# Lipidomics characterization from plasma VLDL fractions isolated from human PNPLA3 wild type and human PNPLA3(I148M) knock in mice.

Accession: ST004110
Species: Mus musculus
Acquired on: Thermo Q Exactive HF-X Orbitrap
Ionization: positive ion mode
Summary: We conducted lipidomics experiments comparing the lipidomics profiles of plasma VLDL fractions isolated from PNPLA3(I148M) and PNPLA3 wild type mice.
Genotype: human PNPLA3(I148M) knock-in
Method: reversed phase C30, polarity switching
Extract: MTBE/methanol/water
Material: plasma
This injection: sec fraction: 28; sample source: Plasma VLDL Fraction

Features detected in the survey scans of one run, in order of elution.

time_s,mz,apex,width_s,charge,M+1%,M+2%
1523,349.160,3.7e5,7,-,-,-
1523,261.171,3.5e5,12,-,-,-
1523,267.144,3.5e5,11,-,-,-
1523,441.221,3.4e5,9,-,-,-
1523,228.146,3.4e5,32,-,-,-
1523,295.151,3.4e5,13,-,-,-
1523,291.193,3.3e5,16,-,-,-
1523,305.197,3.3e5,8,-,-,-
1523,267.157,3.3e5,18,-,-,-
1523,262.130,3.2e5,5,-,-,-
1523,384.199,3.2e5,4,-,-,-
1523,232.120,3.1e5,7,-,-,-
1523,266.197,3.1e5,19,-,-,-
1523,411.210,3.1e5,10,-,-,-
1523,349.210,3.0e5,5,-,-,-
1523,347.219,3.0e5,11,-,-,-
1523,345.240,3.0e5,12,-,-,-
1523,348.177,2.9e5,6,-,-,-
1523,366.188,2.9e5,7,-,-,-
1523,393.199,2.9e5,9,-,-,-
1523,250.166,2.9e5,12,-,-,-
1523,363.214,2.8e5,10,-,-,-
1523,333.203,2.8e5,11,-,-,-
1523,383.215,2.8e5,11,-,-,-
1523,407.215,2.8e5,6,-,-,-
1523,266.124,2.7e5,12,-,-,-
1523,291.218,2.7e5,21,-,-,-
1523,423.209,2.7e5,4,-,-,-
1523,437.225,2.7e5,5,-,-,-
1523,289.239,2.7e5,17,-,-,-
1523,324.178,2.6e5,9,-,-,-
1523,303.254,2.6e5,17,-,-,-
1523,365.155,2.5e5,32,-,-,-
1523,305.245,2.5e5,12,-,-,-
1523,308.183,2.5e5,10,-,-,-
1523,257.070,2.4e5,17,-,-,-
1523,296.171,2.4e5,10,-,-,-
1523,356.909,2.4e5,4,-,-,-
1523,359.292,2.3e5,5,-,-,-
1523,377.229,2.3e5,8,-,-,-
1523,372.199,2.3e5,4,-,-,-
1523,379.208,2.2e5,4,-,-,-
1523,222.171,2.1e5,10,-,-,-
1523,238.130,2.1e5,13,-,-,-
1523,284.172,2.0e5,5,-,-,-
1523,317.194,2.0e5,35,-,-,-
1524,337.198,9.8e5,7,-,-,-
1524,249.155,7.6e5,10,-,-,-
1524,265.177,7.1e5,12,-,-,-
1524,427.242,6.7e5,5,-,-,-
1524,283.213,6.0e5,12,-,-,-
1524,455.236,5.7e5,7,-,-,-
1524,413.226,4.9e5,8,-,-,-
1524,279.193,4.4e5,28,-,-,-
1524,368.204,3.9e5,6,-,-,-
1524,321.240,3.9e5,28,-,-,-
1524,305.172,3.7e5,15,-,-,-
1524,289.116,3.7e5,18,-,-,-
1524,467.236,3.7e5,7,-,-,-
1524,247.155,3.4e5,11,-,-,-
1524,412.318,3.2e5,11,-,-,-
1524,427.205,2.9e5,4,-,-,-
1524,266.161,2.8e5,11,-,-,-
1524,278.198,2.8e5,10,-,-,-
1524,233.176,2.6e5,14,-,-,-
1524,271.213,2.5e5,9,-,-,-
1524,350.193,2.2e5,7,-,-,-
1524,264.218,2.1e5,8,-,-,-
1524,373.307,1.9e5,17,-,-,-
1524,275.186,1.8e5,18,-,-,-
1524,365.266,1.8e5,15,-,-,-
1524,224.928,1.8e5,13,-,-,-
1524,265.213,1.0e6,8,-,-,-
1524,293.172,9.0e5,12,-,-,-
1524,283.188,6.8e5,27,-,-,-
1524,379.220,6.2e5,8,-,-,-
1524,409.231,4.9e5,8,-,-,-
1524,222.135,4.6e5,15,-,-,-
1524,356.204,3.9e5,9,-,-,-
1524,233.140,3.8e5,10,-,-,-
1524,469.252,3.7e5,3,-,-,-
1524,236.151,3.7e5,11,-,-,-
1524,439.241,3.6e5,5,-,-,-
1524,205.075,3.3e5,11,-,-,-
1524,307.224,3.2e5,30,-,-,-
1524,354.188,3.2e5,9,-,-,-
1524,340.209,3.0e5,9,-,-,-
1524,265.132,3.0e5,7,-,-,-
1524,250.130,2.9e5,10,-,-,-
1524,263.161,2.9e5,12,-,-,-
1524,251.162,2.8e5,13,-,-,-
1524,329.207,2.7e5,10,-,-,-
1524,264.182,2.7e5,16,-,-,-
1524,247.192,2.7e5,10,-,-,-
1524,339.262,2.6e5,11,-,-,-
1524,366.225,2.4e5,7,-,-,-
1524,302.234,2.4e5,10,-,-,-
1524,277.177,2.3e5,21,-,-,-
1524,334.199,2.3e5,4,-,-,-
1524,303.193,2.1e5,13,-,-,-
